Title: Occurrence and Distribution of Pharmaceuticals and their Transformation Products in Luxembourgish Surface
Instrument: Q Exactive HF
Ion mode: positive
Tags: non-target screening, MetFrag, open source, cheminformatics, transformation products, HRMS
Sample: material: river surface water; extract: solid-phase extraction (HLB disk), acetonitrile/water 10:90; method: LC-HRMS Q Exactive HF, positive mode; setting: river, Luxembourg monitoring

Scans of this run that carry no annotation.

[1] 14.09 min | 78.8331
63.998/100;62.990/4;62.019/8;61.011/34

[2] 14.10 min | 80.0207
80.025/100;80.022/36;65.001/29;64.997/23;63.998/34;63.022/5;63.018/2;62.990/1;62.014/21;62.010/8

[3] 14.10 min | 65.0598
60.718/100

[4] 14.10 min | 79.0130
63.998/100;62.990/3;62.019/8;61.011/34

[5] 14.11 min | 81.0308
65.994/100;64.986/4;64.014/9;63.007/37

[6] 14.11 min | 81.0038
65.994/100;64.986/4;64.014/8;63.007/36

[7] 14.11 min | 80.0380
65.001/84;64.997/66;63.998/100;63.022/14;63.018/6;62.990/3;62.014/62;62.010/23

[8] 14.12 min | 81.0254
65.994/100;64.986/4;64.014/9;63.007/38

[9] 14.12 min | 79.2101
63.998/100;62.990/3;62.019/8;61.011/34

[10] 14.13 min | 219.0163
219.017/13;205.001/3;173.029/16;159.117/4;159.013/100;144.998/26;130.982/8

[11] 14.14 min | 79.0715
63.998/100;62.990/4;62.019/8;61.011/35

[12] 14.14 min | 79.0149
63.998/100;62.990/4;62.019/9;61.011/35

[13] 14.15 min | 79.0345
63.998/100;62.990/3;62.019/8;61.011/34

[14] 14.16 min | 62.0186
62.019/100;59.967/6;59.049/1

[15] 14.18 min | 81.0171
81.017/100;65.994/58;64.986/2;64.014/5;63.007/21

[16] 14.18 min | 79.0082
63.998/100;62.990/4;62.019/9;61.011/34

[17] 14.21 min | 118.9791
117.070/4;104.964/4;91.054/100

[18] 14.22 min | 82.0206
82.021/100;80.058/1;66.997/26;65.994/32;65.018/4;64.986/1;64.010/20

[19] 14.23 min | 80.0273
80.025/100;65.001/29;64.997/24;63.998/35;63.022/5;63.018/2;62.990/1;62.014/22;62.010/8

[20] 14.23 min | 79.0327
63.998/100;62.990/4;62.019/8;61.011/34

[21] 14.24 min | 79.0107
63.998/100;62.990/4;62.019/8;61.011/35

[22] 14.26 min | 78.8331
63.998/100;62.990/4;62.019/9;61.011/35

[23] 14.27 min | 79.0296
63.998/100;62.990/4;62.019/8;61.011/34

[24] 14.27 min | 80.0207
80.025/100;80.022/37;65.001/28;64.997/22;63.998/34;63.022/5;63.018/2;62.990/1;62.014/21;62.010/8

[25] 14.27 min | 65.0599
55.835/100

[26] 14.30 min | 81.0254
65.994/100;64.986/4;64.014/8;63.007/37

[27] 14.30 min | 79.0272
63.998/100;62.990/3;62.019/9;61.011/35

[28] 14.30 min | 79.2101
63.998/100;62.990/4;62.019/8;61.011/34

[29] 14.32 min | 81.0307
65.994/100;64.986/4;64.014/8;63.007/36

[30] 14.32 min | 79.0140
63.998/100;62.990/4;62.019/8;61.011/34

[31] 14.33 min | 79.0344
63.998/100;62.990/3;62.019/8;61.011/33

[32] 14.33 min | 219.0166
219.017/12;205.001/3;173.133/3;173.029/16;159.117/5;159.013/100;144.998/26;130.982/7

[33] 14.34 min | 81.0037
65.994/100;64.986/4;64.014/8;63.007/36

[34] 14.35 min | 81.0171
81.017/100;65.994/59;64.986/2;64.014/5;63.007/21

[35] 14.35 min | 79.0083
63.998/100;62.990/4;62.019/8;61.011/34

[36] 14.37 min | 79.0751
63.998/100;62.990/4;62.019/8;61.011/34

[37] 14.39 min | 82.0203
82.021/100;66.997/26;65.994/32;65.018/5;64.986/1;64.010/20

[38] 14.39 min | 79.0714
63.998/100;62.990/4;62.019/9;61.011/34

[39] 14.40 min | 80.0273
80.025/100;65.001/29;64.997/24;63.998/34;63.022/5;63.018/2;62.990/1;62.014/21;62.010/8

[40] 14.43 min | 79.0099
63.998/100;62.990/4;62.019/8;61.011/34
